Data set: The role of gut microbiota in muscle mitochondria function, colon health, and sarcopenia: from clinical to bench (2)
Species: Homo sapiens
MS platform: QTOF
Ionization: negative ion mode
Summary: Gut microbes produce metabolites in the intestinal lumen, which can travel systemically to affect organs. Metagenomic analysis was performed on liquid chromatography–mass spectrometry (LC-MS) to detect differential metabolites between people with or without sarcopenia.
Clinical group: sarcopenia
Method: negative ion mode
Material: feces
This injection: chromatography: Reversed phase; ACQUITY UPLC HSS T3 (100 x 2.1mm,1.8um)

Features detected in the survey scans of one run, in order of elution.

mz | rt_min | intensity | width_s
230.066 | 1.13 | 3.7e2 | 10
1036.990 | 1.13 | 2.5e2 | 4
355.098 | 1.14 | 1.1e3 | 3
349.072 | 1.14 | 1.0e3 | 3
191.002 | 1.14 | 5.5e2 | 3
169.018 | 1.14 | 5.0e2 | 3
203.056 | 1.14 | 3.9e2 | 5
390.071 | 1.15 | 3.8e2 | 2
200.056 | 1.16 | 1.0e3 | 8
161.045 | 1.16 | 8.2e2 | 13
130.943 | 1.17 | 3.4e2 | 3
173.082 | 1.18 | 7.1e2 | 3
219.978 | 1.18 | 3.8e2 | 4
165.913 | 1.18 | 3.1e2 | 3
274.141 | 1.18 | 2.9e2 | 3
165.042 | 1.18 | 5.0e2 | 2
259.129 | 1.19 | 6.6e2 | 5
186.077 | 1.19 | 6.5e2 | 5
349.125 | 1.19 | 5.2e2 | 3
250.036 | 1.19 | 4.5e2 | 4
123.902 | 1.19 | 3.5e2 | 3
131.035 | 1.20 | 9.1e2 | 4
87.045 | 1.20 | 8.0e2 | 4
220.991 | 1.20 | 6.1e2 | 3
213.062 | 1.20 | 4.4e2 | 2
412.060 | 1.20 | 4.2e2 | 2
290.928 | 1.20 | 3.8e2 | 2
215.066 | 1.20 | 3.7e2 | 2
212.090 | 1.20 | 3.4e2 | 2
284.124 | 1.20 | 2.6e2 | 5
184.062 | 1.21 | 9.2e2 | 3
174.077 | 1.21 | 4.8e2 | 2
116.018 | 1.22 | 1.1e3 | 5
232.028 | 1.22 | 6.3e2 | 2
128.018 | 1.22 | 5.5e2 | 3
552.204 | 1.22 | 3.5e2 | 2
240.994 | 1.23 | 8.0e2 | 4
265.078 | 1.23 | 7.1e2 | 3
206.021 | 1.23 | 6.1e2 | 5
210.940 | 1.23 | 3.9e2 | 3
87.926 | 1.23 | 3.6e2 | 2
251.988 | 1.23 | 2.7e2 | 2
285.880 | 1.24 | 1.0e3 | 4
221.987 | 1.24 | 5.8e2 | 4
271.923 | 1.24 | 4.6e2 | 3
256.959 | 1.24 | 3.9e2 | 4
151.886 | 1.24 | 3.2e2 | 5
94.030 | 1.25 | 1.2e3 | 4
127.871 | 1.25 | 1.1e3 | 12
99.009 | 1.25 | 1.1e3 | 5
120.039 | 1.25 | 6.4e2 | 4
296.007 | 1.25 | 5.8e2 | 2
261.053 | 1.25 | 4.4e2 | 2
201.040 | 1.25 | 4.3e2 | 5
249.903 | 1.25 | 3.8e2 | 3
219.012 | 1.25 | 3.6e2 | 4
238.073 | 1.26 | 9.3e2 | 5
197.068 | 1.26 | 8.4e2 | 4
201.077 | 1.26 | 8.1e2 | 4
194.083 | 1.26 | 4.7e2 | 3
279.857 | 1.27 | 1.0e3 | 4
371.083 | 1.27 | 9.8e2 | 4
243.881 | 1.27 | 9.7e2 | 4
281.855 | 1.27 | 5.6e2 | 3
172.062 | 1.27 | 4.2e2 | 5
193.816 | 1.27 | 2.9e2 | 4
215.140 | 1.27 | 2.8e2 | 3
227.067 | 1.29 | 1.2e3 | 4
263.043 | 1.29 | 5.4e2 | 2
387.908 | 1.29 | 4.5e2 | 3
157.863 | 1.29 | 3.9e2 | 22
165.042 | 1.29 | 3.9e2 | 2
353.929 | 1.29 | 3.6e2 | 3
103.040 | 1.30 | 1.2e3 | 3
217.029 | 1.30 | 1.2e3 | 3
145.041 | 1.30 | 5.1e2 | 4
150.042 | 1.30 | 4.5e2 | 3
59.015 | 1.30 | 3.7e2 | 17
227.904 | 1.31 | 1.3e3 | 4
283.069 | 1.31 | 5.5e2 | 5
229.902 | 1.31 | 5.1e2 | 3
351.931 | 1.31 | 4.9e2 | 2
258.098 | 1.32 | 4.1e2 | 5
268.076 | 1.32 | 3.9e2 | 4
129.056 | 1.32 | 2.7e2 | 3
282.084 | 1.32 | 1.3e3 | 3
142.051 | 1.32 | 3.3e2 | 4
201.010 | 1.33 | 5.1e2 | 5
215.026 | 1.33 | 4.9e2 | 5
243.894 | 1.33 | 3.7e2 | 2
201.124 | 1.33 | 2.9e2 | 2
261.018 | 1.35 | 7.5e2 | 5
201.834 | 1.35 | 3.9e2 | 12
514.891 | 1.35 | 3.3e2 | 4
197.764 | 1.36 | 4.1e2 | 5
205.071 | 1.37 | 4.7e2 | 13
299.125 | 1.37 | 3.5e2 | 3
181.839 | 1.37 | 3.0e2 | 14
181.037 | 1.37 | 4.8e2 | 3
141.017 | 1.37 | 3.3e2 | 4
156.067 | 1.38 | 3.3e2 | 6
223.847 | 1.39 | 6.4e2 | 22
89.025 | 1.39 | 3.3e2 | 8
167.909 | 1.39 | 3.1e2 | 6
201.040 | 1.40 | 3.0e2 | 5
193.815 | 1.41 | 4.3e2 | 10
1036.990 | 1.41 | 2.8e2 | 4
144.066 | 1.42 | 3.4e2 | 3
194.928 | 1.43 | 1.0e3 | 26
124.891 | 1.43 | 4.2e2 | 24
198.907 | 1.43 | 3.5e2 | 14
203.075 | 1.43 | 2.8e2 | 4
215.140 | 1.44 | 7.6e2 | 8
203.886 | 1.44 | 4.6e2 | 22
216.909 | 1.44 | 3.0e2 | 7
135.031 | 1.45 | 5.4e2 | 6
141.017 | 1.45 | 4.0e2 | 37
162.807 | 1.45 | 3.6e2 | 5
280.028 | 1.46 | 6.9e2 | 7
114.056 | 1.46 | 5.4e2 | 13
115.040 | 1.46 | 4.1e2 | 7
186.883 | 1.46 | 2.6e2 | 5
121.923 | 1.47 | 3.3e2 | 5
481.999 | 1.47 | 3.0e2 | 3
87.926 | 1.47 | 2.9e2 | 5
158.847 | 1.47 | 4.7e2 | 33
210.900 | 1.47 | 4.1e2 | 66
185.875 | 1.47 | 4.0e2 | 12
133.015 | 1.47 | 3.0e2 | 6
179.841 | 1.48 | 8.0e2 | 14
245.896 | 1.48 | 4.6e2 | 8
184.885 | 1.48 | 4.6e2 | 23
158.082 | 1.48 | 4.1e2 | 5
495.170 | 1.49 | 6.0e2 | 5
180.830 | 1.49 | 3.7e2 | 16
194.049 | 1.50 | 9.8e2 | 6
165.913 | 1.51 | 7.3e2 | 25
619.243 | 1.51 | 6.9e2 | 13
211.072 | 1.52 | 4.7e2 | 8
197.903 | 1.52 | 4.6e2 | 21
167.882 | 1.52 | 3.7e2 | 23
468.150 | 1.52 | 3.2e2 | 3
509.198 | 1.52 | 3.4e2 | 3
202.860 | 1.53 | 6.9e2 | 5
277.904 | 1.53 | 6.2e2 | 6
655.220 | 1.53 | 5.4e2 | 8
254.949 | 1.53 | 2.7e2 | 5
200.863 | 1.54 | 1.3e3 | 5
275.907 | 1.54 | 8.2e2 | 6
242.906 | 1.54 | 4.0e2 | 3
514.891 | 1.54 | 3.1e2 | 5
331.960 | 1.55 | 6.4e2 | 4
255.858 | 1.55 | 5.6e2 | 6
307.915 | 1.55 | 5.1e2 | 4
393.893 | 1.55 | 3.0e2 | 25
239.931 | 1.56 | 1.2e3 | 5
182.046 | 1.56 | 7.8e2 | 8
263.976 | 1.56 | 7.7e2 | 5
222.952 | 1.56 | 5.9e2 | 30
241.928 | 1.56 | 5.8e2 | 5
309.912 | 1.56 | 4.5e2 | 3
682.238 | 1.56 | 3.0e2 | 7
247.840 | 1.56 | 2.8e2 | 6
151.886 | 1.56 | 2.5e2 | 4
182.897 | 1.57 | 6.0e2 | 6
210.077 | 1.57 | 2.5e2 | 4
189.040 | 1.57 | 1.3e3 | 8
283.068 | 1.57 | 8.9e2 | 5
257.078 | 1.57 | 5.8e2 | 5
156.066 | 1.57 | 5.4e2 | 16
219.881 | 1.57 | 4.2e2 | 5
277.086 | 1.58 | 6.8e2 | 6
138.056 | 1.58 | 3.7e2 | 10
185.875 | 1.58 | 2.8e2 | 4
217.118 | 1.59 | 5.4e2 | 5
331.115 | 1.59 | 4.9e2 | 6
192.958 | 1.59 | 4.8e2 | 22
193.816 | 1.60 | 3.2e2 | 3
379.160 | 1.61 | 5.6e2 | 5
227.930 | 1.61 | 3.0e2 | 4
243.897 | 1.62 | 6.1e2 | 20
198.077 | 1.62 | 4.8e2 | 16
254.067 | 1.62 | 3.0e2 | 4
201.889 | 1.62 | 7.2e2 | 9
209.949 | 1.62 | 5.8e2 | 23
145.862 | 1.62 | 4.5e2 | 23
186.856 | 1.62 | 4.1e2 | 25
493.168 | 1.63 | 1.1e3 | 7
195.933 | 1.63 | 4.1e2 | 18
555.159 | 1.64 | 5.6e2 | 8
157.863 | 1.64 | 3.6e2 | 9
181.839 | 1.64 | 3.6e2 | 6
335.064 | 1.65 | 8.4e2 | 5
520.187 | 1.65 | 8.1e2 | 8
167.908 | 1.65 | 3.5e2 | 3
186.883 | 1.65 | 3.4e2 | 3
214.880 | 1.65 | 2.8e2 | 4
517.212 | 1.66 | 4.8e2 | 12
245.896 | 1.67 | 3.5e2 | 8
180.830 | 1.67 | 3.0e2 | 5
